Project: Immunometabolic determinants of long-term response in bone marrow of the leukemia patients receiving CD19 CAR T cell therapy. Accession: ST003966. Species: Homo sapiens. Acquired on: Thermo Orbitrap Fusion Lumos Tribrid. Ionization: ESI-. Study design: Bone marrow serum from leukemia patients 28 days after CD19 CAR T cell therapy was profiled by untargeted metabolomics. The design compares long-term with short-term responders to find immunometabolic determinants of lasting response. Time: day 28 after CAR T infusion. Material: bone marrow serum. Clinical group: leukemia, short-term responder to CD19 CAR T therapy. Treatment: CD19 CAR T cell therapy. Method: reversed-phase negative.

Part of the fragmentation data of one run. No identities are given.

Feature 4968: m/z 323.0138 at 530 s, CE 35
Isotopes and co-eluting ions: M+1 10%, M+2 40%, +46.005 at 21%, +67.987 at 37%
- 178.9918/1.00
- 198.9979/0.85
- 219.0042/0.35
- 112.9850/0.28
- 68.9953/0.26
- 128.9953/0.24
- 92.9952/0.24
- 216.9884/0.21
- 166.9919/0.18
- 116.9952/0.15
- 192.9884/0.13
- 154.9918/0.11
- 214.9923/0.11
- 194.9868/0.10

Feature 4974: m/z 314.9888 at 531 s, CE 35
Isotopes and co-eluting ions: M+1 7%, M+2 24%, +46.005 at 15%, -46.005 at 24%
- 68.9953/1.00
- 112.9850/0.94
- 130.9919/0.04
- 140.9950/0.03
- 178.9918/0.03

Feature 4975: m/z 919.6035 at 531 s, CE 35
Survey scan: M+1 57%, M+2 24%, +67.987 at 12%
- 448.3057/1.00
- 919.6005/0.13
- 386.3051/0.05
- 452.2774/0.04
- 470.2866/0.03

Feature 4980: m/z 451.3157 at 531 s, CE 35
- 74.0243/1.00
- 451.3145/0.67
- 112.9851/0.37
- 76.0285/0.31
- 75.0277/0.30
- 116.9278/0.25
- 68.9954/0.22
- 278.9848/0.21
- 226.9925/0.20
- 240.9894/0.20
- 267.0054/0.19
- 228.9896/0.19
- 242.9873/0.17
- 203.8452/0.16

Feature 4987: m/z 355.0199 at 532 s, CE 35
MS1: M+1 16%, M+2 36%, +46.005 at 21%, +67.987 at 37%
- 210.9978/1.00
- 190.9918/0.93
- 231.0041/0.58
- 178.9918/0.23
- 112.9849/0.22
- 140.9952/0.21
- 92.9952/0.18
- 251.0104/0.18
- 206.9867/0.16
- 108.9900/0.16
- 116.9952/0.13
- 204.9884/0.13
- 254.9875/0.12
- 226.9925/0.11

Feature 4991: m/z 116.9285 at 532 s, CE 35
- 99.9252/1.00
- 116.9279/0.65
- 73.0290/0.02

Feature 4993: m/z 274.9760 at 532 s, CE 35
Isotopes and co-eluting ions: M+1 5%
- 92.9952/1.00
- 158.9868/0.32
- 130.9919/0.31
- 68.9953/0.13
- 274.9751/0.04
- 108.9901/0.04
- 142.9919/0.04
- 174.9816/0.03
- 140.9952/0.03
- 120.9900/0.02

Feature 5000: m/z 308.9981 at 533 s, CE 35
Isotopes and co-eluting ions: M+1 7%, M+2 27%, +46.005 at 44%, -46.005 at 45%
- 204.9884/1.00
- 92.9952/0.23
- 224.9948/0.23
- 154.9918/0.16
- 116.9950/0.12
- 68.9953/0.11
- 200.9961/0.10
- 152.9956/0.08
- 182.9865/0.07
- 135.0053/0.06
- 108.9902/0.06
- 112.9851/0.06
- 128.9958/0.05
- 268.9835/0.05

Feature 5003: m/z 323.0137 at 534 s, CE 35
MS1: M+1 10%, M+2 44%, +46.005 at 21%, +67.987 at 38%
- 178.9917/1.00
- 198.9979/0.79
- 219.0040/0.35
- 216.9884/0.34
- 92.9952/0.27
- 166.9919/0.22
- 116.9951/0.17
- 282.9801/0.17
- 128.9953/0.16
- 146.9604/0.15
- 194.9864/0.11
- 112.9848/0.11
- 68.9953/0.11
- 174.9554/0.10

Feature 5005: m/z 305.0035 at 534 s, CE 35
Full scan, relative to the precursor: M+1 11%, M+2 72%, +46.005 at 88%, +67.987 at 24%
- 178.9917/1.00
- 216.9885/0.99
- 154.9918/0.86
- 244.9833/0.55
- 92.9952/0.40
- 128.9953/0.39
- 140.9951/0.31
- 264.9895/0.31
- 181.0074/0.31
- 108.9900/0.29
- 161.0011/0.25
- 220.9834/0.20
- 201.0130/0.19
- 194.9864/0.19

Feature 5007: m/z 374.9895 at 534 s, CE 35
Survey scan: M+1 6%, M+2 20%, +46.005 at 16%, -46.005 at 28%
- 112.9850/1.00
- 68.9953/0.65
- 144.9911/0.64
- 92.9952/0.54
- 154.9919/0.36
- 94.9944/0.29
- 192.9884/0.26
- 108.9901/0.23
- 70.9935/0.23
- 128.9961/0.22
- 142.9918/0.21
- 170.9868/0.20
- 146.9868/0.20
- 130.9920/0.20

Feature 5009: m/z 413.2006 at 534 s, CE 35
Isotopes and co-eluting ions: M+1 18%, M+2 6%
- 96.9595/1.00
- 413.1994/0.18
- 205.0075/0.02

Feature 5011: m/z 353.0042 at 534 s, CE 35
- 170.9866/1.00
- 178.9918/0.99
- 92.9952/0.93
- 228.9885/0.81
- 128.9956/0.74
- 135.0056/0.67
- 216.9884/0.57
- 140.9952/0.52
- 198.9979/0.50
- 155.0117/0.49
- 116.9952/0.48
- 152.9961/0.45
- 206.9864/0.45
- 246.9986/0.45

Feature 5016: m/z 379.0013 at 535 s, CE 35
- 112.9850/1.00
- 68.9953/0.64
- 130.9919/0.19
- 96.9596/0.15
- 182.9866/0.14
- 202.9925/0.13
- 144.9911/0.13
- 174.9553/0.11
- 142.9919/0.10
- 204.9884/0.10
- 94.9944/0.10
- 92.9952/0.09
- 116.9952/0.09
- 162.9982/0.08

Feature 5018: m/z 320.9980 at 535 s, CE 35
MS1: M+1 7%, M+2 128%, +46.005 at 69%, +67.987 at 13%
- 78.9585/1.00
- 116.9952/0.95
- 216.9883/0.86
- 92.9952/0.84
- 116.9279/0.70
- 170.9868/0.56
- 166.9919/0.56
- 102.9995/0.54
- 132.9900/0.45
- 176.9962/0.42
- 128.9954/0.41
- 232.9834/0.40
- 68.9953/0.40
- 96.9690/0.39

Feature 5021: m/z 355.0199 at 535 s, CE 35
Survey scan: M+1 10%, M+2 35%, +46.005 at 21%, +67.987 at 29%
- 210.9979/1.00
- 190.9918/0.91
- 231.0042/0.78
- 251.0103/0.26
- 178.9920/0.20
- 140.9952/0.19
- 92.9953/0.17
- 68.9953/0.17
- 206.9869/0.17
- 108.9900/0.16
- 254.9878/0.16
- 112.9850/0.15
- 116.9953/0.15
- 246.9989/0.14

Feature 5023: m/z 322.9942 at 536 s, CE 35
- 178.9918/1.00
- 198.9979/0.82
- 219.0040/0.41
- 216.9883/0.40
- 92.9952/0.32
- 116.9952/0.29
- 166.9918/0.17
- 282.9802/0.16
- 146.9605/0.14
- 154.9919/0.14
- 68.9953/0.12
- 239.0099/0.12
- 174.9551/0.11
- 102.9329/0.11

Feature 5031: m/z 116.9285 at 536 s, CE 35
- 99.9252/1.00
- 116.9279/0.57
- 73.0290/0.02

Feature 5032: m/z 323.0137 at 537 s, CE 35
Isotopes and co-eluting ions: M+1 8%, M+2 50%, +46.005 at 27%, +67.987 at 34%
- 178.9918/1.00
- 198.9979/0.75
- 219.0041/0.42
- 92.9953/0.29
- 216.9882/0.28
- 166.9919/0.24
- 146.9605/0.18
- 116.9951/0.18
- 154.9918/0.16
- 214.9922/0.15
- 128.9951/0.14
- 174.9554/0.13
- 262.9929/0.12
- 282.9797/0.12

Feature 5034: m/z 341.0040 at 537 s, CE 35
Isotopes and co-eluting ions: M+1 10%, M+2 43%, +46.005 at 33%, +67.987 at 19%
- 216.9883/1.00
- 236.9947/0.42
- 92.9952/0.24
- 68.9953/0.23
- 112.9850/0.21
- 102.9330/0.19
- 166.9918/0.18
- 116.9951/0.18
- 170.9867/0.14
- 128.9958/0.14
- 194.9867/0.14
- 94.9945/0.13
- 130.9919/0.10
- 132.9900/0.10

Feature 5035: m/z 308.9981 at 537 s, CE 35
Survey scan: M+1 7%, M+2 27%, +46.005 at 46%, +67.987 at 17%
- 204.9884/1.00
- 90.9854/0.63
- 179.1070/0.35
- 80.9647/0.34
- 224.9949/0.19
- 92.9953/0.15
- 68.9953/0.15
- 154.9918/0.14
- 116.9952/0.13
- 161.0964/0.12
- 180.0785/0.10
- 240.9886/0.10
- 200.9960/0.10
- 112.9851/0.08

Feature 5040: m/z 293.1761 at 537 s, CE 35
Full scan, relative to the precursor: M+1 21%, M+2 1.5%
- 221.1537/1.00
- 220.1459/0.50
- 236.1045/0.49
- 71.0134/0.19
- 192.1147/0.09
- 177.0914/0.07
- 205.1223/0.07
- 92.9953/0.04
- 164.0835/0.03
- 116.9952/0.03
- 140.9952/0.02
- 222.1573/0.02
- 293.1752/0.02

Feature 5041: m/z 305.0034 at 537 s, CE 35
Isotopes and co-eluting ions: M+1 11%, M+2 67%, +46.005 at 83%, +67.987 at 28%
- 178.9918/1.00
- 154.9919/0.89
- 216.9885/0.78
- 244.9833/0.53
- 92.9952/0.34
- 128.9953/0.30
- 161.0013/0.27
- 181.0075/0.27
- 108.9901/0.26
- 140.9950/0.25
- 116.9952/0.23
- 220.9832/0.21
- 264.9900/0.18
- 192.9887/0.18

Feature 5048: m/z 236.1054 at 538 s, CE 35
- 101.9404/1.00
- 102.9482/0.29
- 145.9301/0.18
- 177.0912/0.16
- 58.9585/0.15
- 57.9507/0.15
- 236.1044/0.13
- 44.9977/0.11
- 192.1146/0.09
- 148.0522/0.07
- 56.9429/0.07
- 146.9379/0.05
- 92.9952/0.04
- 87.9250/0.03

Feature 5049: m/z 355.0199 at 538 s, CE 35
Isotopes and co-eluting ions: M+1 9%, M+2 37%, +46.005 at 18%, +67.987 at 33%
- 210.9984/1.00
- 190.9922/0.91
- 231.0047/0.69
- 251.0110/0.23
- 140.9955/0.22
- 116.9954/0.19
- 228.9890/0.18
- 178.9925/0.16
- 92.9954/0.16
- 266.9862/0.15
- 112.9852/0.14
- 154.9921/0.12
- 254.9882/0.12
- 204.9893/0.11

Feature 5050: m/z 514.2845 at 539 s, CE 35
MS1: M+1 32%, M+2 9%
- 514.2830/1.00
- 112.9849/0.17
- 116.9279/0.08
- 94.9945/0.05
- 61.9880/0.05
- 92.9953/0.04
- 124.0069/0.03
- 256.9843/0.03
- 68.9954/0.03
- 284.9954/0.03
- 302.9860/0.03
- 330.9806/0.03
- 222.9981/0.03
- 374.8871/0.02

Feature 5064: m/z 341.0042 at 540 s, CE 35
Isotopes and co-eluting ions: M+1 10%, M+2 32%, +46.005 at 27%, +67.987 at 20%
- 216.9884/1.00
- 236.9948/0.47
- 92.9952/0.35
- 68.9953/0.32
- 166.9919/0.28
- 116.9952/0.28
- 112.9850/0.24
- 102.9330/0.22
- 254.9852/0.16
- 164.9958/0.15
- 104.9952/0.15
- 170.9866/0.13
- 204.9884/0.12
- 232.9833/0.11

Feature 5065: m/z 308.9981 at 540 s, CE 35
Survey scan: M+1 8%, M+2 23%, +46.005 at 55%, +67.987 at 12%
- 90.9854/1.00
- 204.9884/0.57
- 80.9647/0.50
- 224.9948/0.12
- 178.9649/0.10
- 63.9620/0.10
- 92.9952/0.10
- 154.9919/0.10
- 116.9952/0.06
- 68.9953/0.04
- 152.9956/0.04
- 64.9698/0.04
- 132.9901/0.04
- 240.9888/0.04

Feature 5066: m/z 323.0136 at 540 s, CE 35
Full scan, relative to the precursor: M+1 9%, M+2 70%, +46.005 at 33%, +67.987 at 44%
- 178.9917/1.00
- 198.9979/0.68
- 219.0041/0.38
- 92.9952/0.37
- 216.9883/0.34
- 166.9919/0.25
- 154.9919/0.23
- 282.9804/0.20
- 116.9951/0.16
- 68.9953/0.16
- 174.9553/0.16
- 128.9953/0.14
- 192.9886/0.13
- 108.9900/0.12

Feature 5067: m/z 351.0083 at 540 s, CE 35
- 178.9918/1.00
- 226.9928/0.84
- 206.9865/0.80
- 246.9988/0.55
- 140.9952/0.48
- 187.0170/0.42
- 198.9980/0.37
- 216.9884/0.35
- 128.9955/0.31
- 202.9920/0.29
- 244.9830/0.28
- 116.9952/0.28
- 166.9920/0.28
- 108.9900/0.27

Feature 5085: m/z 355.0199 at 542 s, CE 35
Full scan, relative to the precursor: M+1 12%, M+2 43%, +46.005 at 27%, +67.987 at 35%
- 210.9979/1.00
- 190.9918/0.86
- 231.0041/0.67
- 154.9919/0.34
- 132.9900/0.25
- 228.9884/0.19
- 68.9953/0.19
- 140.9953/0.18
- 92.9953/0.18
- 112.9849/0.18
- 116.9953/0.18
- 251.0103/0.17
- 266.9856/0.16
- 108.9901/0.16

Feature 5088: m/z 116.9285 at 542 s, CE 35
- 99.9252/1.00
- 116.9279/0.58
- 73.0290/0.02

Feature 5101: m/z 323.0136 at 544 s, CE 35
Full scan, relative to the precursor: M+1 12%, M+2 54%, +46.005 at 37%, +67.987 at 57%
- 178.9917/1.00
- 198.9980/0.80
- 216.9883/0.67
- 219.0040/0.60
- 92.9952/0.51
- 116.9951/0.43
- 282.9799/0.36
- 166.9917/0.33
- 214.9917/0.27
- 154.9918/0.23
- 242.9865/0.20
- 174.9552/0.19
- 146.9604/0.19
- 108.9900/0.16

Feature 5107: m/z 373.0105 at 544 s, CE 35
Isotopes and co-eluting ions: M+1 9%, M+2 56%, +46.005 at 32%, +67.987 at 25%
- 228.9885/1.00
- 248.9948/0.63
- 178.9919/0.32
- 269.0007/0.28
- 116.9952/0.26
- 216.9886/0.26
- 92.9952/0.25
- 112.9850/0.24
- 244.9831/0.24
- 198.9985/0.21
- 68.9953/0.21
- 164.9963/0.20
- 128.9961/0.19
- 206.9867/0.18

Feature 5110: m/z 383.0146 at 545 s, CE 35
- 238.9927/1.00
- 218.9863/0.92
- 190.9917/0.90
- 210.9977/0.70
- 116.9951/0.55
- 258.9987/0.54
- 256.9830/0.53
- 228.9883/0.47
- 112.9848/0.43
- 216.9883/0.41
- 206.9864/0.40
- 234.9984/0.40
- 262.9927/0.39
- 178.9918/0.39

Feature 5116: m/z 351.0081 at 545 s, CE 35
- 178.9919/1.00
- 206.9865/0.80
- 226.9928/0.70
- 140.9951/0.48
- 116.9952/0.48
- 216.9884/0.44
- 246.9989/0.43
- 166.9918/0.40
- 198.9979/0.37
- 186.9981/0.35
- 194.9869/0.32
- 108.9901/0.31
- 244.9831/0.31
- 92.9952/0.31

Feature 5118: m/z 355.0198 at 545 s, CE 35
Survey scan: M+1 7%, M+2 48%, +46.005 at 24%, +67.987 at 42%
- 210.9977/1.00
- 231.0041/0.62
- 190.9918/0.62
- 228.9885/0.31
- 266.9852/0.30
- 108.9901/0.26
- 178.9918/0.23
- 92.9952/0.22
- 116.9952/0.18
- 154.9919/0.18
- 140.9952/0.18
- 68.9953/0.17
- 251.0106/0.17
- 294.9800/0.16

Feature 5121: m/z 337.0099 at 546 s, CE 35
- 228.9886/1.00
- 116.9951/0.97
- 166.9918/0.82
- 256.9834/0.76
- 193.0074/0.74
- 232.9834/0.68
- 173.0013/0.61
- 248.9948/0.60
- 204.9883/0.54
- 213.0135/0.54
- 92.9952/0.49
- 154.9917/0.45
- 190.9916/0.43
- 276.9891/0.39

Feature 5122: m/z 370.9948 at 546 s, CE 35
- 92.9953/1.00
- 216.9885/0.94
- 170.9867/0.64
- 244.9832/0.63
- 152.9962/0.62
- 178.9919/0.61
- 116.9952/0.58
- 266.9855/0.49
- 135.0056/0.49
- 166.9918/0.44
- 128.9960/0.43
- 194.9866/0.41
- 146.9868/0.40
- 246.9986/0.39

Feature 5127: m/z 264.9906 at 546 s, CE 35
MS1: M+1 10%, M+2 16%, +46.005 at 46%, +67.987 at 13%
- 68.9953/1.00
- 178.9918/0.89
- 216.9884/0.77
- 244.9833/0.66
- 116.9950/0.62
- 96.9595/0.52
- 128.9951/0.51
- 112.9849/0.48
- 264.9894/0.45
- 99.9253/0.41
- 92.9953/0.26
- 106.9261/0.25
- 156.9899/0.24
- 108.9902/0.22

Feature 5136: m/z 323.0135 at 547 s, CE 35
- 116.9951/1.00
- 178.9918/0.93
- 198.9980/0.81
- 216.9883/0.79
- 92.9952/0.65
- 219.0041/0.38
- 166.9919/0.31
- 282.9802/0.30
- 146.9606/0.28
- 102.9331/0.22
- 214.9919/0.21
- 254.9853/0.21
- 68.9953/0.20
- 154.9919/0.19

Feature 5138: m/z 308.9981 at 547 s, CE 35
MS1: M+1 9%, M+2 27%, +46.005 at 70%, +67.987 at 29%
- 204.9884/1.00
- 224.9946/0.21
- 154.9917/0.16
- 92.9952/0.12
- 152.0835/0.10
- 116.9951/0.08
- 240.9884/0.08
- 90.9855/0.08
- 68.9954/0.07
- 202.9922/0.06
- 128.9954/0.06
- 99.0083/0.06
- 200.9959/0.06
- 80.9649/0.05

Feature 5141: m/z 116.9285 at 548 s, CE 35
- 99.9252/1.00
- 116.9278/0.56

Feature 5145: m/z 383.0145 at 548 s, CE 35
- 238.9926/1.00
- 190.9919/0.82
- 210.9977/0.66
- 218.9865/0.64
- 258.9988/0.64
- 116.9952/0.44
- 256.9836/0.42
- 228.9886/0.39
- 92.9952/0.38
- 112.9850/0.36
- 140.9950/0.35
- 178.9918/0.33
- 231.0040/0.33
- 216.9888/0.33

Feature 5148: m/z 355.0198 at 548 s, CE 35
- 210.9984/1.00
- 190.9922/0.73
- 231.0046/0.64
- 266.9859/0.37
- 228.9889/0.36
- 251.0111/0.24
- 294.9808/0.23
- 108.9902/0.22
- 178.9921/0.22
- 92.9953/0.20
- 140.9954/0.20
- 68.9953/0.19
- 216.9890/0.19
- 154.9922/0.19

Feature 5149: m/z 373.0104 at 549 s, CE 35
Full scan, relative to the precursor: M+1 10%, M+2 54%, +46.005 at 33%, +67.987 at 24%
- 228.9890/1.00
- 248.9954/0.64
- 178.9922/0.26
- 269.0016/0.19
- 216.9893/0.17
- 264.9897/0.17
- 112.9850/0.17
- 128.9960/0.15
- 198.9983/0.15
- 92.9953/0.14
- 68.9954/0.14
- 140.9955/0.13
- 116.9952/0.13
- 206.9867/0.12

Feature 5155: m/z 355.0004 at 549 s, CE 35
- 210.9978/1.00
- 190.9918/0.81
- 231.0040/0.71
- 266.9849/0.43
- 228.9886/0.42
- 251.0102/0.28
- 154.9918/0.26
- 178.9918/0.24
- 108.9901/0.24
- 294.9799/0.24
- 92.9952/0.22
- 112.9849/0.21
- 116.9952/0.20
- 140.9951/0.20

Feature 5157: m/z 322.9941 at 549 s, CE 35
- 178.9918/1.00
- 198.9980/0.78
- 78.9586/0.74
- 216.9883/0.60
- 92.9953/0.55
- 116.9952/0.40
- 219.0040/0.38
- 254.9854/0.27
- 96.9691/0.26
- 166.9920/0.26
- 146.9604/0.24
- 282.9799/0.23
- 102.9331/0.19
- 214.9924/0.18

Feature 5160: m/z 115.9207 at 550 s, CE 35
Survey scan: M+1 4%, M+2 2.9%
- 99.9252/1.00
- 115.9201/0.52
- 41.9981/0.05
- 83.9305/0.04
- 74.0243/0.03

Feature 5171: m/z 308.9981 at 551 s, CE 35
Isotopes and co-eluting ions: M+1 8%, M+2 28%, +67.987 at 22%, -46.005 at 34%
- 204.9883/1.00
- 224.9947/0.20
- 240.9888/0.13
- 154.9917/0.12
- 116.9952/0.12
- 92.9952/0.11
- 108.9903/0.07
- 202.9921/0.07
- 200.9961/0.07
- 68.9954/0.06
- 96.9595/0.06
- 90.9855/0.06
- 130.9921/0.05
- 152.0837/0.05

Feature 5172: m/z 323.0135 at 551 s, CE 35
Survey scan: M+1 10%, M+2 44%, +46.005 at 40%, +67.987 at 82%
- 78.9586/1.00
- 96.9691/0.49
- 178.9919/0.29
- 198.9979/0.22
- 219.0041/0.15
- 216.9884/0.13
- 92.9952/0.13
- 282.9803/0.08
- 116.9952/0.08
- 146.9606/0.08
- 214.9920/0.07
- 166.9919/0.07
- 234.9978/0.06
- 262.9931/0.06

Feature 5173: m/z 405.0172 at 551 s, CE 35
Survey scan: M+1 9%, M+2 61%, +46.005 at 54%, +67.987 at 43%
- 240.9885/1.00
- 260.9945/0.56
- 112.9849/0.38
- 281.0005/0.37
- 92.9951/0.29
- 68.9953/0.26
- 228.9893/0.24
- 170.9865/0.21
- 116.9951/0.21
- 256.9833/0.20
- 324.9903/0.19
- 154.9919/0.17
- 166.9920/0.17
- 238.9925/0.17

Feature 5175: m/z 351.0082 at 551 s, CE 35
- 178.9918/1.00
- 206.9864/0.80
- 226.9928/0.67
- 140.9951/0.55
- 246.9988/0.47
- 116.9952/0.39
- 216.9882/0.36
- 108.9901/0.32
- 198.9978/0.31
- 92.9952/0.31
- 166.9916/0.28
- 244.9832/0.28
- 204.9884/0.26
- 202.9924/0.25

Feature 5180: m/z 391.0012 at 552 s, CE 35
- 266.9852/1.00
- 216.9882/0.89
- 92.9952/0.70
- 182.9866/0.58
- 174.9554/0.56
- 112.9849/0.55
- 146.9868/0.54
- 128.9960/0.53
- 144.9909/0.53
- 162.9982/0.51
- 146.9604/0.50
- 68.9953/0.49
- 154.9917/0.46
- 142.9919/0.45

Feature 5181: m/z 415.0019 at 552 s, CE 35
- 250.9929/1.00
- 270.9986/0.91
- 222.9978/0.91
- 112.9850/0.69
- 240.9884/0.68
- 96.9595/0.53
- 211.0169/0.52
- 268.9832/0.51
- 306.9799/0.50
- 202.9918/0.49
- 190.9919/0.47
- 238.9924/0.42
- 294.9996/0.39
- 291.0052/0.38

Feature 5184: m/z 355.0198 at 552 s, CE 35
- 210.9978/1.00
- 231.0041/0.78
- 190.9918/0.74
- 266.9852/0.43
- 228.9885/0.41
- 92.9952/0.23
- 251.0103/0.20
- 140.9951/0.20
- 116.9952/0.18
- 154.9920/0.18
- 216.9884/0.18
- 108.9901/0.17
- 294.9803/0.17
- 178.9920/0.17

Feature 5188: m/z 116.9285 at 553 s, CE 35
- 99.9252/1.00
- 116.9279/0.57

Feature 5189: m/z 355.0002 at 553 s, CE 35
- 210.9978/1.00
- 231.0040/0.77
- 190.9917/0.72
- 228.9884/0.51
- 266.9852/0.41
- 92.9952/0.27
- 251.0104/0.25
- 178.9918/0.23
- 154.9918/0.22
- 108.9900/0.20
- 294.9804/0.20
- 116.9952/0.19
- 216.9881/0.18
- 140.9952/0.18

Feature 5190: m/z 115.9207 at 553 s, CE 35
- 99.9252/1.00
- 115.9201/0.45
- 41.9981/0.04
- 83.9306/0.03

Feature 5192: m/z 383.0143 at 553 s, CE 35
- 238.9928/1.00
- 190.9917/0.78
- 218.9866/0.70
- 258.9989/0.55
- 116.9951/0.46
- 228.9884/0.43
- 210.9980/0.43
- 178.9921/0.39
- 92.9952/0.38
- 256.9832/0.32
- 206.9865/0.27
- 282.9984/0.26
- 262.9923/0.26
- 214.9919/0.25

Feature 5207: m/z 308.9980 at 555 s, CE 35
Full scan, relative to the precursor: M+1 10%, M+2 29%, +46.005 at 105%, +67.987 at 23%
- 204.9884/1.00
- 224.9946/0.25
- 92.9953/0.15
- 154.9920/0.13
- 116.9951/0.12
- 240.9885/0.11
- 288.9900/0.10
- 68.9954/0.07
- 202.9923/0.07
- 180.9893/0.07
- 108.9903/0.06
- 228.9898/0.06
- 308.9955/0.06
- 152.9954/0.06

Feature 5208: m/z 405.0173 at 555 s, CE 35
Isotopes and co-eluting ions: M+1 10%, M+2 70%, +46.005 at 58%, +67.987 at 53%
- 240.9885/1.00
- 260.9944/0.58
- 281.0010/0.33
- 112.9850/0.25
- 92.9952/0.21
- 68.9953/0.19
- 154.9917/0.18
- 276.9888/0.17
- 304.9839/0.17
- 228.9883/0.16
- 94.9944/0.14
- 128.9959/0.14
- 116.9952/0.14
- 238.9926/0.14

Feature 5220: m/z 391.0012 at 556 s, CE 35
- 266.9853/1.00
- 216.9884/0.89
- 112.9850/0.66
- 92.9952/0.64
- 195.0654/0.59
- 68.9953/0.51
- 244.9833/0.50
- 170.9867/0.46
- 174.9552/0.42
- 214.9923/0.42
- 116.9953/0.42
- 178.9921/0.40
- 146.9868/0.40
- 142.9918/0.38

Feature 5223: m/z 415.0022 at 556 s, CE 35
- 250.9926/1.00
- 270.9987/0.85
- 240.9884/0.84
- 112.9850/0.60
- 222.9981/0.59
- 218.9867/0.56
- 202.9919/0.55
- 268.9832/0.54
- 92.9952/0.53
- 238.9926/0.47
- 68.9953/0.46
- 116.9952/0.46
- 290.9852/0.43
- 306.9799/0.41

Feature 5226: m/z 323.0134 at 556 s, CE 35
- 78.9585/1.00
- 96.9690/0.50
- 178.9918/0.46
- 198.9979/0.28
- 216.9885/0.26
- 219.0042/0.23
- 92.9951/0.21
- 146.9605/0.16
- 116.9951/0.16
- 282.9796/0.12
- 174.9554/0.11
- 214.9918/0.11
- 282.9987/0.09
- 102.9330/0.09

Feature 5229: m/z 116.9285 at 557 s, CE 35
- 99.9252/1.00
- 116.9279/0.56

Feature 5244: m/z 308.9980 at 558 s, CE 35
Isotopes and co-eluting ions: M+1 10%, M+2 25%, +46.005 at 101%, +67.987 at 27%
- 204.9884/1.00
- 224.9945/0.20
- 240.9881/0.12
- 202.9921/0.11
- 92.9953/0.11
- 116.9953/0.10
- 154.9920/0.09
- 96.9596/0.08
- 268.9832/0.08
- 152.9957/0.07
- 68.9954/0.06
- 248.9963/0.06
- 245.0006/0.06
- 228.9887/0.05

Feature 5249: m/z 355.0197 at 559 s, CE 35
- 210.9978/1.00
- 231.0040/0.70
- 190.9917/0.69
- 266.9852/0.27
- 228.9885/0.24
- 204.9883/0.22
- 92.9952/0.21
- 251.0103/0.19
- 116.9952/0.17
- 140.9950/0.16
- 226.9920/0.15
- 314.9864/0.15
- 154.9918/0.14
- 174.8629/0.14

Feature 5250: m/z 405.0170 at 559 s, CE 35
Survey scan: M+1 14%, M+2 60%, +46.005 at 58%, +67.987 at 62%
- 240.9885/1.00
- 260.9945/0.69
- 281.0008/0.39
- 278.9851/0.28
- 92.9952/0.23
- 276.9884/0.22
- 228.9889/0.20
- 116.9952/0.18
- 68.9954/0.16
- 112.9850/0.15
- 154.9918/0.14
- 324.9889/0.14
- 190.9918/0.14
- 301.0073/0.13

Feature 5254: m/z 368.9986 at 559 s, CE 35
- 216.9883/1.00
- 178.9919/0.90
- 205.0072/0.88
- 244.9832/0.87
- 225.0135/0.59
- 264.9891/0.53
- 240.9886/0.40
- 116.9952/0.34
- 268.9831/0.34
- 288.9892/0.34
- 204.9883/0.33
- 92.9952/0.31
- 185.0013/0.30
- 166.9918/0.28

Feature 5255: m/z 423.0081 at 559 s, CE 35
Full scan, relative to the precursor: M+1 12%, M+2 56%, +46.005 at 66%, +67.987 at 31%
- 278.9851/1.00
- 112.9850/0.46
- 170.9868/0.42
- 298.9917/0.41
- 68.9953/0.41
- 256.9830/0.39
- 314.9854/0.38
- 92.9952/0.32
- 116.9952/0.32
- 248.9953/0.31
- 228.9886/0.31
- 250.9928/0.29
- 178.9921/0.28
- 152.9958/0.28

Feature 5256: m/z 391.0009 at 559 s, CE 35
- 266.9854/1.00
- 216.9885/0.80
- 195.0653/0.74
- 92.9952/0.55
- 154.9920/0.51
- 244.9832/0.49
- 174.9554/0.49
- 170.9866/0.48
- 128.9961/0.44
- 112.9851/0.41
- 116.9951/0.40
- 68.9953/0.39
- 146.9867/0.38
- 178.9920/0.38

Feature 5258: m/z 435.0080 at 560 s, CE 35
- 152.9952/1.00
- 240.9886/0.61
- 290.9852/0.57
- 92.9952/0.51
- 112.9849/0.40
- 68.9953/0.37
- 288.9890/0.37
- 306.9797/0.36
- 170.9865/0.35
- 268.9828/0.34
- 78.9585/0.29
- 116.9953/0.27
- 278.9856/0.26
- 154.9917/0.26

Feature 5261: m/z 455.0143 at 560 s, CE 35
- 112.9850/1.00
- 290.9855/0.99
- 68.9953/0.60
- 310.9918/0.56
- 170.9868/0.54
- 116.9279/0.52
- 216.9889/0.45
- 240.9886/0.41
- 92.9952/0.41
- 152.9958/0.39
- 268.9833/0.39
- 94.9944/0.39
- 182.9869/0.39
- 146.9868/0.38

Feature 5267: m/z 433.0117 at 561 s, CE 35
- 152.9951/1.00
- 78.9586/0.33
- 240.9886/0.23
- 268.9833/0.19
- 288.9895/0.16
- 249.0135/0.14
- 229.0072/0.14
- 256.9831/0.14
- 228.9885/0.13
- 68.9953/0.11
- 306.9800/0.11
- 278.9847/0.11
- 92.9952/0.11
- 269.0196/0.10

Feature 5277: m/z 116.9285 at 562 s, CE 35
- 99.9252/1.00
- 116.9279/0.57

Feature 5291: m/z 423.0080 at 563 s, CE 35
- 278.9854/1.00
- 228.9887/0.55
- 112.9850/0.50
- 298.9915/0.44
- 92.9952/0.38
- 170.9866/0.37
- 266.9852/0.37
- 68.9953/0.35
- 152.9960/0.33
- 192.9885/0.33
- 256.9838/0.31
- 250.9930/0.30
- 362.9865/0.30
- 178.9924/0.30

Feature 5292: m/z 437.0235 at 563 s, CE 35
- 391.2845/1.00
- 272.9948/0.20
- 252.9886/0.14
- 290.9856/0.12
- 112.9850/0.09
- 293.0015/0.09
- 152.9956/0.07
- 68.9953/0.07
- 216.9888/0.07
- 240.9886/0.06
- 108.9901/0.05
- 146.9867/0.05
- 313.0078/0.05
- 94.9943/0.05

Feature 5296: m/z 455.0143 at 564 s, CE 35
- 290.9855/1.00
- 112.9850/0.74
- 310.9921/0.53
- 240.9886/0.52
- 68.9953/0.49
- 170.9866/0.41
- 146.9869/0.38
- 144.9911/0.38
- 92.9952/0.36
- 278.9858/0.34
- 268.9829/0.32
- 152.9960/0.31
- 182.9867/0.31
- 214.9927/0.27

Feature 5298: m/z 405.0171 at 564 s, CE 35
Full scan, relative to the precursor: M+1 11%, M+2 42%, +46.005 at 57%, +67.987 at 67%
- 240.9885/1.00
- 260.9944/0.64
- 281.0009/0.38
- 278.9850/0.24
- 324.9898/0.18
- 112.9850/0.17
- 68.9953/0.13
- 276.9883/0.13
- 92.9953/0.12
- 204.9887/0.12
- 228.9883/0.12
- 146.9868/0.12
- 256.9834/0.12
- 304.9836/0.12

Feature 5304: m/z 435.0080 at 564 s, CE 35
- 152.9954/1.00
- 290.9852/0.69
- 92.9953/0.64
- 240.9883/0.56
- 268.9835/0.49
- 170.9869/0.48
- 306.9802/0.46
- 108.9901/0.46
- 78.9585/0.45
- 112.9849/0.45
- 202.9920/0.40
- 288.9897/0.40
- 128.9963/0.39
- 222.9984/0.37

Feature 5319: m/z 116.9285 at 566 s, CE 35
- 99.9252/1.00
- 116.9279/0.59

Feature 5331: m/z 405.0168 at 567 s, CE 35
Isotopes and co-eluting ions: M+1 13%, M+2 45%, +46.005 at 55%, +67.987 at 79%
- 240.9885/1.00
- 260.9945/0.71
- 281.0006/0.42
- 278.9845/0.21
- 324.9896/0.19
- 92.9952/0.18
- 256.9832/0.15
- 276.9885/0.14
- 254.9855/0.14
- 204.9883/0.12
- 112.9849/0.12
- 228.9887/0.12
- 68.9952/0.11
- 238.9927/0.11

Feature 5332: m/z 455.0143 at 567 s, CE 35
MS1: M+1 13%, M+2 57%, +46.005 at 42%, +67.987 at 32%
- 290.9851/1.00
- 112.9850/0.61
- 310.9919/0.52
- 240.9884/0.52
- 170.9865/0.46
- 68.9953/0.45
- 278.9852/0.45
- 330.9987/0.40
- 216.9884/0.37
- 146.9866/0.37
- 92.9952/0.35
- 152.9958/0.35
- 288.9887/0.33
- 108.9902/0.33

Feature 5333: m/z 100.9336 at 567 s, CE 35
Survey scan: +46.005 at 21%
- 100.9331/1.00
- 83.9304/0.69
- 57.0342/0.08
- 41.0030/0.03
- 58.9912/0.02

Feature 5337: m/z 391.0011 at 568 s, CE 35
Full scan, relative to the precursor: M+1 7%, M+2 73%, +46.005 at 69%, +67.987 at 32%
- 266.9850/1.00
- 195.0654/0.63
- 216.9883/0.60
- 286.9915/0.36
- 174.9553/0.25
- 116.9951/0.23
- 264.9879/0.23
- 68.9953/0.23
- 92.9952/0.23
- 302.9854/0.22
- 146.9605/0.22
- 99.0445/0.21
- 170.9868/0.20
- 178.9917/0.20

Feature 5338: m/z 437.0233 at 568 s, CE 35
- 272.9943/1.00
- 252.9885/0.92
- 290.9850/0.54
- 293.0010/0.52
- 112.9850/0.46
- 152.9953/0.40
- 240.9883/0.33
- 108.9901/0.32
- 266.9856/0.28
- 316.9838/0.28
- 92.9952/0.26
- 288.9894/0.25
- 68.9953/0.25
- 336.9898/0.25

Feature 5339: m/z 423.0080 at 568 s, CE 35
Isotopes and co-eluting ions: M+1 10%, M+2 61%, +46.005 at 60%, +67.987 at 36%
- 278.9850/1.00
- 298.9920/0.53
- 108.9900/0.43
- 112.9848/0.38
- 92.9952/0.37
- 342.9806/0.35
- 266.9856/0.34
- 170.9868/0.32
- 314.9858/0.32
- 202.9924/0.31
- 276.9892/0.30
- 228.9884/0.28
- 274.9928/0.27
- 316.9829/0.27

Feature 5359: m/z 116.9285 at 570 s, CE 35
- 99.9252/1.00
- 116.9279/0.59

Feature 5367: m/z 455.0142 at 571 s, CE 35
- 290.9854/1.00
- 92.9952/0.44
- 112.9850/0.44
- 310.9921/0.41
- 240.9886/0.35
- 328.9825/0.33
- 146.9869/0.33
- 326.9855/0.32
- 68.9953/0.32
- 170.9869/0.31
- 268.9832/0.27
- 144.9910/0.26
- 354.9796/0.26
- 278.9849/0.26

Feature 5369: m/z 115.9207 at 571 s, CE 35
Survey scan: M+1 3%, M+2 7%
- 99.9252/1.00
- 115.9201/0.56
- 83.9305/0.04
- 41.9981/0.03
